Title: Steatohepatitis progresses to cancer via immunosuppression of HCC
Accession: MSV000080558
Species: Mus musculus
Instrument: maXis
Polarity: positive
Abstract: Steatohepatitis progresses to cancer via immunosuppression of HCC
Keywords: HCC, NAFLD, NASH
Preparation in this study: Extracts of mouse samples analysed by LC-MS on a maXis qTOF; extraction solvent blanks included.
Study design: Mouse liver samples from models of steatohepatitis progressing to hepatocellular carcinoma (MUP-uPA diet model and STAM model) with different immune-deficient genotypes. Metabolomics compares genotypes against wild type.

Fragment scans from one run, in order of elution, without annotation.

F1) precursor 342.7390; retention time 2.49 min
84.0802 = 9, 86.0967 = 100, 87.1003 = 11, 116.0719 = 33, 120.0831 = 7, 129.1018 = 8, 130.0878 = 7, 132.1073 = 8, 147.1129 = 15, 187.1452 = 20, 199.1824 = 63, 201.1076 = 8, 215.1416 = 18, 226.1632 = 7, 227.1789 = 57, 228.1808 = 9, 244.1677 = 34, 342.7408 = 48

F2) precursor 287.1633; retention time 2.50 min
85.0400 = 33, 86.0439 = 3, 86.0954 = 7, 99.0551 = 2, 114.0677 = 2, 136.0773 = 3, 139.1128 = 2, 145.1028 = 2, 153.1342 = 2, 163.1135 = 6, 185.1185 = 5, 208.1359 = 2, 209.1222 = 8, 227.1449 = 5, 251.1399 = 6, 269.1532 = 8, 270.1542 = 2, 287.1624 = 100

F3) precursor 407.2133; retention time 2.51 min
84.0420 = 23, 84.0808 = 28, 86.0968 = 32, 120.0826 = 55, 129.1016 = 39, 130.0882 = 22, 136.0777 = 73, 147.1150 = 30, 201.1257 = 20, 246.1259 = 15, 247.1087 = 56, 274.1212 = 15, 275.1040 = 17, 294.1823 = 50, 398.2089 = 93, 398.7061 = 39, 404.1481 = 16, 407.2140 = 100

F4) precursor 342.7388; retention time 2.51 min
84.0805 = 16, 86.0962 = 100, 101.0721 = 12, 116.0707 = 88, 120.0806 = 12, 129.1019 = 18, 147.1152 = 14, 187.1462 = 32, 199.1481 = 11, 199.1817 = 55, 210.1487 = 10, 215.1426 = 16, 227.1769 = 53, 228.1822 = 12, 244.1680 = 44, 341.1284 = 14, 341.2202 = 19, 342.7372 = 47

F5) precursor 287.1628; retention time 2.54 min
85.0399 = 14, 86.0972 = 5, 120.0823 = 2, 129.1035 = 2, 139.1155 = 2, 147.1127 = 3, 158.1217 = 2, 159.0926 = 2, 163.1124 = 2, 185.1280 = 2, 209.1220 = 7, 227.1400 = 3, 251.1389 = 4, 257.2497 = 3, 269.1508 = 4, 272.1815 = 2, 285.2801 = 2, 287.1611 = 100

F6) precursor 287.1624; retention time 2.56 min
84.0841 = 3, 85.0388 = 12, 86.0966 = 6, 110.0709 = 3, 129.1031 = 5, 143.1129 = 4, 156.0830 = 3, 163.1106 = 3, 182.1172 = 4, 209.1277 = 8, 251.1407 = 7, 257.2450 = 4, 269.1509 = 7, 269.1966 = 4, 275.2630 = 4, 285.1674 = 3, 285.2789 = 5, 287.1620 = 100

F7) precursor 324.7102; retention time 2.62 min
84.0818 = 20, 86.0957 = 100, 87.1000 = 10, 120.0809 = 65, 121.0886 = 8, 129.1024 = 30, 130.0872 = 16, 141.0685 = 8, 147.1142 = 13, 191.1202 = 9, 192.0672 = 9, 199.1815 = 71, 204.1367 = 50, 227.1793 = 45, 275.1737 = 31, 276.1783 = 8, 323.1968 = 11, 324.7105 = 40

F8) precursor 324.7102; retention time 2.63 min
84.0795 = 12, 86.0961 = 100, 87.0996 = 8, 116.0712 = 8, 120.0813 = 44, 129.1026 = 28, 130.0862 = 16, 147.1142 = 9, 191.1205 = 7, 199.1822 = 61, 200.1858 = 20, 204.1358 = 39, 205.1366 = 8, 219.1148 = 10, 227.1779 = 45, 233.1700 = 11, 275.1747 = 30, 324.7118 = 56

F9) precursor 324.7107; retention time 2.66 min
84.0790 = 11, 86.0962 = 100, 110.0704 = 8, 116.0715 = 8, 120.0821 = 46, 121.0812 = 9, 129.1023 = 26, 130.0861 = 12, 147.1142 = 22, 186.1233 = 9, 195.1162 = 9, 199.1838 = 49, 200.1865 = 13, 204.1360 = 32, 227.1779 = 23, 228.1790 = 9, 275.1715 = 20, 324.7061 = 32

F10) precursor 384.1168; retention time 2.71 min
86.0963 = 60, 116.0715 = 26, 120.0817 = 15, 123.0562 = 21, 129.1052 = 18, 151.9849 = 33, 155.0835 = 32, 157.0984 = 11, 173.1302 = 12, 215.1372 = 41, 216.1432 = 10, 229.1570 = 26, 256.1669 = 10, 263.1395 = 15, 268.1676 = 20, 270.1808 = 27, 382.2550 = 13, 384.1158 = 100

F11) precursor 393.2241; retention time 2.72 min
86.0956 = 21, 114.0919 = 10, 116.0726 = 5, 120.0817 = 15, 128.1085 = 26, 129.1055 = 5, 136.0770 = 9, 231.1731 = 27, 249.1616 = 4, 263.1394 = 8, 273.1823 = 100, 274.1847 = 16, 277.1563 = 7, 309.1810 = 5, 357.2053 = 4, 375.2103 = 6, 391.2040 = 7, 393.2238 = 65

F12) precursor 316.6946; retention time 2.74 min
84.0429 = 25, 84.0803 = 43, 86.0958 = 78, 120.0815 = 75, 129.1042 = 71, 130.0516 = 45, 132.1039 = 27, 147.0778 = 55, 157.1360 = 93, 181.1360 = 23, 185.1311 = 100, 217.1339 = 29, 224.1775 = 24, 242.1885 = 21, 245.1891 = 17, 294.1465 = 13, 308.1806 = 17, 316.6927 = 15

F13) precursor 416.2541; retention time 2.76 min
86.0963 = 30, 116.0708 = 35, 143.0835 = 15, 159.0904 = 24, 161.0935 = 45, 171.0777 = 27, 175.1210 = 42, 187.1099 = 17, 189.0894 = 47, 199.1824 = 15, 215.1417 = 27, 271.1765 = 14, 288.1233 = 14, 288.2060 = 25, 300.1219 = 20, 401.2874 = 28, 407.2511 = 40, 416.2517 = 100

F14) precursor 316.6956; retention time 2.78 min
84.0434 = 34, 84.0808 = 33, 86.0965 = 75, 102.0557 = 27, 120.0814 = 100, 129.1031 = 76, 130.0521 = 53, 144.0821 = 28, 147.0784 = 82, 157.1358 = 70, 159.0943 = 68, 185.1302 = 92, 188.0740 = 29, 205.0982 = 31, 242.1893 = 32, 245.1302 = 22, 301.1585 = 48, 308.1836 = 20

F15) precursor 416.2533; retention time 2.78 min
86.0958 = 63, 116.0713 = 40, 143.1199 = 14, 159.0942 = 20, 161.0933 = 47, 171.0785 = 30, 175.1215 = 36, 187.1105 = 16, 189.0906 = 62, 199.1833 = 13, 215.1427 = 22, 288.1181 = 13, 288.2062 = 28, 302.1535 = 15, 401.2903 = 39, 407.2494 = 51, 407.7470 = 23, 416.2534 = 100

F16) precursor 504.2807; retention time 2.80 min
86.0961 = 25, 102.0555 = 8, 120.0818 = 13, 136.0766 = 20, 159.0941 = 9, 183.1498 = 7, 185.1331 = 7, 211.1449 = 16, 217.1362 = 14, 245.1332 = 11, 294.1474 = 11, 334.1770 = 8, 372.7058 = 9, 391.1995 = 9, 501.3025 = 9, 502.2893 = 18, 502.7771 = 7, 504.2827 = 100

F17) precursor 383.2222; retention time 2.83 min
84.0805 = 8, 86.0972 = 19, 104.0538 = 41, 116.0713 = 9, 120.0821 = 39, 130.0882 = 13, 132.1015 = 10, 147.1139 = 27, 149.0746 = 14, 171.1128 = 9, 197.1305 = 11, 214.1576 = 16, 219.1520 = 9, 260.1077 = 17, 299.6893 = 16, 374.7116 = 9, 381.1631 = 8, 383.2214 = 100

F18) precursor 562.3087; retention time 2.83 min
86.0973 = 30, 102.0556 = 25, 120.0830 = 21, 129.1032 = 16, 171.0798 = 63, 183.1523 = 15, 189.0884 = 36, 197.1303 = 18, 201.1279 = 15, 215.1434 = 27, 229.1555 = 24, 231.0994 = 24, 300.1221 = 48, 318.1306 = 44, 431.2164 = 65, 559.2883 = 38, 560.3077 = 34, 562.3058 = 100

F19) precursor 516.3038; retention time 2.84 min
86.0964 = 30, 120.0807 = 13, 129.1054 = 11, 136.0764 = 13, 159.0932 = 13, 173.1302 = 20, 177.1135 = 11, 201.1243 = 30, 203.1047 = 100, 215.1399 = 13, 217.1184 = 13, 385.2056 = 10, 399.2195 = 13, 503.3103 = 25, 513.2917 = 14, 514.2710 = 11, 514.3083 = 18, 516.2964 = 63

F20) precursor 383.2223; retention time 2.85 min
86.0953 = 26, 104.0528 = 45, 110.0745 = 7, 120.0808 = 26, 130.0886 = 10, 132.0763 = 7, 147.1120 = 12, 149.0757 = 9, 246.1837 = 8, 253.1658 = 7, 260.1081 = 14, 299.6920 = 11, 345.1473 = 8, 363.1586 = 10, 366.2003 = 7, 374.7066 = 7, 381.1677 = 27, 383.2238 = 100

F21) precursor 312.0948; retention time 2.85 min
86.0973 = 12, 95.0868 = 6, 120.0821 = 100, 121.0844 = 5, 121.0999 = 7, 130.0503 = 6, 137.0989 = 5, 139.0525 = 9, 151.9848 = 41, 162.0199 = 5, 166.0868 = 17, 205.0350 = 6, 215.1394 = 6, 251.1455 = 6, 252.1696 = 9, 265.2546 = 19, 303.6970 = 6, 312.0968 = 33

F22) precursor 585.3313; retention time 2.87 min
86.0959 = 16, 129.1039 = 23, 185.0572 = 11, 186.0903 = 6, 201.1270 = 7, 202.0846 = 11, 213.0525 = 10, 230.0791 = 39, 230.1510 = 15, 231.0793 = 6, 300.1941 = 26, 343.1648 = 11, 428.2876 = 8, 471.2188 = 7, 519.7942 = 6, 529.3376 = 10, 576.8264 = 8, 585.3337 = 100

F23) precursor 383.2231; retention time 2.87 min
84.0464 = 12, 84.0808 = 9, 86.0972 = 27, 104.0531 = 29, 120.0818 = 41, 121.0864 = 9, 130.0889 = 13, 143.1222 = 15, 147.1139 = 29, 214.1609 = 13, 246.1813 = 10, 260.1077 = 19, 345.1491 = 14, 347.1848 = 10, 363.1583 = 13, 374.7119 = 17, 381.1672 = 33, 383.2222 = 100

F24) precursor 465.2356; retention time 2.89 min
86.0948 = 17, 116.0718 = 17, 120.0817 = 100, 121.0837 = 12, 132.1006 = 7, 136.0759 = 13, 143.1193 = 19, 171.1150 = 12, 173.1320 = 6, 215.1439 = 20, 249.1275 = 6, 263.1426 = 13, 295.1307 = 45, 318.1833 = 30, 350.1483 = 7, 462.7472 = 7, 463.2591 = 10, 465.2334 = 54

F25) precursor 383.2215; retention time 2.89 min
84.0808 = 10, 86.0952 = 28, 104.0533 = 35, 110.0708 = 11, 120.0810 = 21, 129.1036 = 16, 130.0904 = 16, 139.0541 = 9, 147.1130 = 14, 149.0771 = 9, 197.1352 = 14, 213.1349 = 9, 231.1443 = 9, 260.1071 = 10, 363.1551 = 10, 381.0703 = 10, 381.1727 = 29, 383.2234 = 100

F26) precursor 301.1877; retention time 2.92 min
82.0655 = 19, 86.0966 = 62, 129.1042 = 21, 132.1012 = 18, 137.0975 = 18, 142.8142 = 16, 154.1247 = 35, 155.1292 = 17, 173.1296 = 19, 180.1052 = 26, 180.1375 = 48, 198.1552 = 34, 203.1036 = 26, 223.1163 = 17, 223.1470 = 88, 241.1547 = 100, 282.1591 = 17, 283.1689 = 23

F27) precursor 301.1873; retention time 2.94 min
81.0702 = 21, 86.0958 = 97, 116.0714 = 38, 120.0843 = 24, 129.1100 = 24, 130.0823 = 26, 154.1247 = 87, 162.0891 = 26, 172.1355 = 43, 175.1168 = 26, 180.1059 = 56, 186.1237 = 23, 223.1469 = 100, 240.1573 = 22, 241.1582 = 65, 283.2036 = 48, 284.2039 = 40, 299.1336 = 27

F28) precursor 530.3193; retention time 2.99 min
86.0949 = 21, 132.1026 = 19, 185.1665 = 20, 187.0719 = 11, 201.1229 = 14, 213.1640 = 13, 215.1394 = 24, 227.1096 = 10, 229.1186 = 14, 229.1550 = 24, 328.1920 = 12, 399.2254 = 21, 527.2773 = 14, 527.3238 = 16, 528.2703 = 12, 528.3155 = 33, 528.8173 = 10, 530.3195 = 100

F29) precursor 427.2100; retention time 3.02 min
86.0956 = 33, 116.0723 = 15, 120.0815 = 38, 162.0926 = 65, 173.1283 = 12, 183.1472 = 14, 211.1429 = 27, 213.1232 = 14, 229.1558 = 13, 265.1545 = 32, 307.1676 = 100, 308.1733 = 13, 310.2148 = 21, 343.1664 = 14, 391.1887 = 15, 425.2254 = 15, 425.2776 = 17, 427.2101 = 57

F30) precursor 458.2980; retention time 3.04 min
86.0960 = 100, 110.0718 = 30, 120.0819 = 46, 129.1014 = 30, 132.1017 = 36, 136.0775 = 92, 183.1138 = 22, 200.1409 = 53, 201.1255 = 42, 214.1198 = 50, 228.1337 = 38, 229.1567 = 46, 299.2099 = 26, 327.2055 = 43, 455.7350 = 24, 456.2195 = 28, 456.2745 = 34, 458.3030 = 86

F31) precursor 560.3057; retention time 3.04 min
86.0958 = 56, 120.0823 = 33, 129.1043 = 27, 131.0832 = 38, 136.0769 = 38, 159.0885 = 61, 171.1158 = 23, 229.1595 = 28, 247.1106 = 29, 257.1600 = 22, 258.1477 = 21, 296.1984 = 25, 314.2130 = 26, 375.1568 = 22, 445.2776 = 31, 557.2618 = 28, 558.2915 = 46, 560.3030 = 100

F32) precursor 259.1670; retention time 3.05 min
86.0951 = 10, 113.0552 = 14, 126.1277 = 10, 154.1230 = 36, 167.1081 = 11, 168.1413 = 13, 172.1344 = 18, 180.1100 = 10, 180.1430 = 23, 184.1179 = 10, 195.1395 = 13, 197.1227 = 16, 199.1539 = 11, 216.1448 = 14, 223.1463 = 100, 241.1548 = 94, 242.1582 = 16, 259.1666 = 94

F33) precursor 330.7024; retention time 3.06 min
86.0960 = 62, 120.0826 = 51, 128.1075 = 67, 143.0973 = 22, 156.0803 = 15, 158.0942 = 18, 175.1200 = 82, 195.0864 = 15, 199.1826 = 20, 200.1119 = 16, 230.1419 = 27, 255.1467 = 39, 271.1830 = 50, 272.1761 = 100, 289.1787 = 17, 313.1944 = 28, 321.6909 = 17, 330.7029 = 61

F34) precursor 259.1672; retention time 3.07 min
86.0950 = 9, 126.1216 = 7, 146.1174 = 13, 154.1237 = 27, 167.1495 = 6, 168.1428 = 18, 172.1350 = 6, 178.1830 = 6, 181.0784 = 6, 213.0573 = 6, 215.1252 = 7, 216.1203 = 6, 223.1445 = 57, 224.1514 = 9, 230.1173 = 6, 241.1560 = 100, 242.1501 = 7, 259.1678 = 87

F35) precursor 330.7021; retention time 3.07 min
86.0938 = 47, 97.0277 = 42, 116.0698 = 67, 120.0803 = 47, 136.0794 = 44, 159.0750 = 42, 175.1218 = 97, 185.1057 = 69, 199.1796 = 40, 212.1123 = 60, 267.1535 = 42, 271.1816 = 67, 272.1722 = 85, 312.6937 = 59, 314.1936 = 40, 329.1094 = 55, 329.1497 = 59, 330.7054 = 100

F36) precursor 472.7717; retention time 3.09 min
86.0959 = 53, 101.0709 = 14, 120.0823 = 22, 129.1031 = 13, 136.0775 = 13, 143.1178 = 10, 159.0954 = 11, 169.1333 = 11, 183.1516 = 16, 211.1494 = 15, 213.1641 = 10, 215.1408 = 16, 229.1567 = 31, 242.1523 = 22, 243.1366 = 23, 245.1347 = 11, 428.2611 = 31, 472.7720 = 100

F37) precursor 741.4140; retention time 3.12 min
86.0953 = 10, 120.0818 = 9, 155.0834 = 16, 183.1119 = 11, 185.1654 = 10, 197.1301 = 6, 200.1415 = 9, 212.1057 = 11, 228.1355 = 22, 243.1361 = 6, 284.1255 = 17, 415.2193 = 52, 416.2248 = 15, 471.2557 = 15, 737.4111 = 8, 738.4114 = 22, 739.4070 = 10, 741.4172 = 100

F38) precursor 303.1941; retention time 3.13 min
81.0692 = 6, 85.0395 = 13, 86.0934 = 7, 91.0540 = 5, 109.1058 = 8, 125.0975 = 4, 133.0972 = 5, 149.1034 = 6, 153.0914 = 5, 168.1429 = 6, 177.0877 = 4, 180.1090 = 5, 196.1339 = 14, 214.1503 = 5, 257.1535 = 5, 258.1556 = 7, 301.1809 = 5, 303.1925 = 100

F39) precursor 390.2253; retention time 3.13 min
86.0960 = 26, 104.0530 = 34, 120.0816 = 40, 129.1040 = 17, 130.0861 = 10, 147.1158 = 15, 159.0758 = 20, 167.0960 = 12, 167.1158 = 9, 172.1176 = 16, 195.0942 = 10, 217.1398 = 80, 219.1144 = 11, 245.1316 = 24, 276.1368 = 14, 388.2256 = 12, 388.2545 = 10, 390.2241 = 100

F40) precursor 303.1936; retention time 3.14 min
85.0385 = 11, 87.0583 = 2, 88.0748 = 3, 97.0990 = 3, 117.0662 = 2, 125.0957 = 4, 131.0845 = 2, 133.1032 = 2, 168.1410 = 2, 173.1190 = 3, 178.1219 = 2, 180.1014 = 2, 189.1115 = 2, 196.1356 = 4, 239.1430 = 3, 257.1503 = 4, 285.1729 = 2, 303.1944 = 100

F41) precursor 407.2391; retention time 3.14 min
86.0960 = 41, 110.0718 = 9, 120.0814 = 55, 128.1076 = 81, 129.1079 = 10, 136.0798 = 9, 164.1087 = 10, 187.0931 = 9, 197.1301 = 10, 230.1424 = 11, 245.1871 = 21, 277.1195 = 26, 287.1985 = 100, 288.1993 = 18, 323.2025 = 10, 389.2325 = 11, 405.1971 = 9, 407.2416 = 76

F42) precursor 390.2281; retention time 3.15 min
86.0953 = 27, 104.0536 = 21, 120.0806 = 42, 127.0887 = 15, 131.0814 = 12, 132.0855 = 13, 166.0883 = 18, 172.1150 = 16, 191.1166 = 13, 201.1261 = 15, 217.1392 = 44, 219.1146 = 12, 245.1299 = 27, 275.1391 = 11, 276.1366 = 14, 317.2262 = 24, 388.2541 = 33, 390.2263 = 100

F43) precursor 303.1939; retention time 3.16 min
85.0396 = 14, 87.0560 = 4, 97.1025 = 2, 107.0883 = 1, 117.0665 = 1, 125.0982 = 3, 132.1041 = 1, 168.1412 = 2, 173.1189 = 3, 178.1242 = 4, 180.1025 = 3, 186.1117 = 1, 196.1351 = 5, 214.1480 = 3, 257.1507 = 3, 258.1535 = 2, 301.1591 = 1, 303.1937 = 100

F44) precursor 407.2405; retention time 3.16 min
86.0976 = 43, 110.0726 = 7, 120.0818 = 41, 128.1078 = 63, 132.1040 = 14, 136.0775 = 16, 159.0928 = 19, 185.1679 = 9, 230.1413 = 15, 245.1898 = 22, 246.1264 = 10, 261.1502 = 13, 274.1210 = 11, 277.1197 = 22, 287.1984 = 100, 404.7175 = 10, 405.2181 = 18, 407.2400 = 44

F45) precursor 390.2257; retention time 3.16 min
84.0449 = 18, 86.0970 = 41, 104.0536 = 27, 116.0706 = 23, 118.0912 = 13, 120.0815 = 34, 129.0740 = 13, 131.0844 = 13, 143.1186 = 20, 147.1130 = 13, 159.0943 = 13, 172.1173 = 22, 215.1188 = 23, 217.1384 = 44, 245.1354 = 21, 276.1366 = 21, 388.2500 = 20, 390.2305 = 100

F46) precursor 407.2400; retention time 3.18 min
86.0965 = 25, 116.0691 = 15, 120.0823 = 51, 126.0578 = 14, 128.1068 = 29, 159.0939 = 22, 197.1326 = 16, 215.1440 = 19, 230.1447 = 17, 245.1921 = 27, 274.1213 = 16, 277.1180 = 15, 287.1991 = 100, 288.2014 = 35, 388.1876 = 16, 405.1815 = 18, 405.2136 = 15, 407.2384 = 78

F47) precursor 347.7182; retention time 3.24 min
86.0959 = 100, 106.0614 = 15, 110.0717 = 42, 116.0711 = 16, 132.1026 = 68, 136.0745 = 20, 163.1132 = 14, 178.1324 = 19, 203.1114 = 16, 203.1439 = 16, 223.1570 = 68, 251.1518 = 44, 282.1754 = 18, 302.1639 = 14, 331.1829 = 15, 338.7196 = 15, 346.2049 = 31, 347.7197 = 14

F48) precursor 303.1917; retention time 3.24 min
85.0399 = 29, 100.0757 = 33, 120.0792 = 27, 125.0982 = 21, 138.0922 = 33, 156.0826 = 23, 180.1042 = 100, 225.1351 = 29, 240.7806 = 26, 249.1291 = 22, 260.1061 = 28, 267.1195 = 23, 284.1535 = 29, 287.1349 = 37, 301.1250 = 23, 301.1844 = 37, 301.2113 = 28, 303.1934 = 86

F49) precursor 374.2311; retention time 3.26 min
85.0381 = 19, 86.0968 = 100, 102.0528 = 15, 116.0702 = 19, 120.0811 = 38, 132.0838 = 18, 195.1130 = 16, 214.1201 = 21, 216.1187 = 18, 219.1525 = 18, 229.1550 = 37, 244.1063 = 26, 263.1647 = 15, 315.1934 = 31, 316.2076 = 15, 372.2708 = 21, 372.6992 = 16, 374.2289 = 18

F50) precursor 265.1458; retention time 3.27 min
84.0811 = 14, 95.0460 = 13, 123.0839 = 13, 149.1004 = 19, 151.1127 = 20, 161.9745 = 15, 163.0809 = 17, 177.0926 = 32, 178.1043 = 15, 179.1049 = 15, 188.1788 = 13, 194.1217 = 14, 219.1388 = 100, 220.1426 = 24, 223.9415 = 29, 247.1379 = 17, 247.1750 = 17, 257.1458 = 14

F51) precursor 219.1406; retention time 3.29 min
83.0834 = 11, 95.0810 = 8, 120.0807 = 9, 134.0982 = 12, 140.0742 = 11, 148.0212 = 9, 149.0720 = 12, 164.0837 = 11, 164.1160 = 9, 177.0918 = 35, 186.1456 = 17, 193.0090 = 11, 196.0896 = 13, 198.0434 = 13, 203.1184 = 10, 206.0695 = 8, 210.0736 = 8, 219.1391 = 100

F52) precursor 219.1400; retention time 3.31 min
86.0984 = 13, 107.0875 = 11, 121.1038 = 10, 126.0308 = 13, 129.0377 = 10, 149.1005 = 14, 155.0616 = 10, 163.0782 = 24, 167.9153 = 14, 173.0184 = 11, 173.1539 = 16, 177.0954 = 41, 188.1607 = 13, 191.1144 = 10, 191.1449 = 9, 200.0871 = 11, 203.1058 = 26, 219.1411 = 100

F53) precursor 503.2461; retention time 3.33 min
84.0469 = 9, 86.0960 = 29, 116.0726 = 10, 120.0811 = 31, 129.1015 = 11, 132.1009 = 11, 136.0749 = 19, 159.0960 = 20, 173.1317 = 16, 201.1256 = 18, 229.1594 = 19, 243.0870 = 16, 271.1709 = 12, 289.1841 = 12, 485.2270 = 25, 486.2368 = 9, 501.2876 = 10, 503.2436 = 100

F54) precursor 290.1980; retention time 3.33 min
86.0978 = 9, 93.0705 = 17, 120.0659 = 18, 132.1020 = 10, 133.1026 = 10, 154.1583 = 12, 154.8327 = 11, 166.1246 = 12, 182.1580 = 35, 184.1355 = 67, 210.1526 = 12, 227.1412 = 15, 230.1812 = 14, 243.1166 = 11, 244.1548 = 18, 253.1487 = 16, 253.1894 = 12, 290.1973 = 100

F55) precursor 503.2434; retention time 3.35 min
86.0979 = 23, 116.0705 = 11, 120.0821 = 37, 131.0842 = 11, 159.0884 = 10, 171.1156 = 10, 173.1315 = 17, 203.0503 = 30, 215.1441 = 10, 228.1346 = 11, 229.1595 = 17, 243.0829 = 11, 289.1886 = 10, 307.1954 = 10, 485.2328 = 28, 486.2347 = 14, 501.2870 = 13, 503.2446 = 100

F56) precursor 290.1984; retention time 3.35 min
110.0732 = 13, 111.0789 = 13, 116.0735 = 18, 120.0846 = 30, 133.0669 = 13, 137.0455 = 20, 143.0946 = 26, 155.1084 = 21, 156.0877 = 16, 157.0872 = 21, 172.1160 = 19, 174.0649 = 14, 184.1350 = 29, 217.1026 = 14, 221.1575 = 23, 247.2002 = 14, 272.1720 = 17, 290.1955 = 100

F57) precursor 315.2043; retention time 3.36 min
86.0958 = 12, 129.1032 = 8, 160.1347 = 9, 168.1411 = 58, 171.1300 = 8, 186.1521 = 18, 194.1566 = 24, 212.1655 = 12, 237.1615 = 80, 238.1622 = 11, 254.1915 = 8, 255.1723 = 100, 256.1752 = 16, 300.2020 = 9, 302.1822 = 10, 313.1280 = 9, 313.2004 = 8, 315.2050 = 27

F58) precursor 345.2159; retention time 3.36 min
85.0402 = 83, 86.0964 = 35, 109.0997 = 26, 116.0701 = 28, 130.0653 = 33, 155.1098 = 42, 161.0994 = 19, 173.1183 = 71, 201.1506 = 100, 213.1606 = 21, 244.1681 = 19, 279.1406 = 20, 285.1752 = 16, 297.1500 = 29, 309.2017 = 19, 343.1638 = 22, 343.2310 = 17, 345.2143 = 98

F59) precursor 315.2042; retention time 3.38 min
86.0961 = 26, 166.1709 = 9, 168.1396 = 26, 176.1060 = 10, 186.1511 = 38, 194.1559 = 16, 209.1661 = 10, 211.1473 = 12, 212.1648 = 25, 220.1380 = 9, 229.1529 = 15, 237.1019 = 9, 237.1609 = 87, 238.1732 = 11, 255.1735 = 100, 256.1760 = 13, 300.1984 = 18, 315.2025 = 34

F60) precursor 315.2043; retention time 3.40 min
86.0938 = 11, 88.0339 = 11, 93.0693 = 19, 114.0688 = 10, 150.0994 = 10, 161.1263 = 10, 168.1402 = 60, 177.1308 = 10, 186.1503 = 59, 194.1222 = 16, 194.1573 = 29, 212.1636 = 15, 221.1576 = 14, 229.1511 = 14, 237.1614 = 100, 255.1710 = 67, 271.1489 = 11, 315.2014 = 47
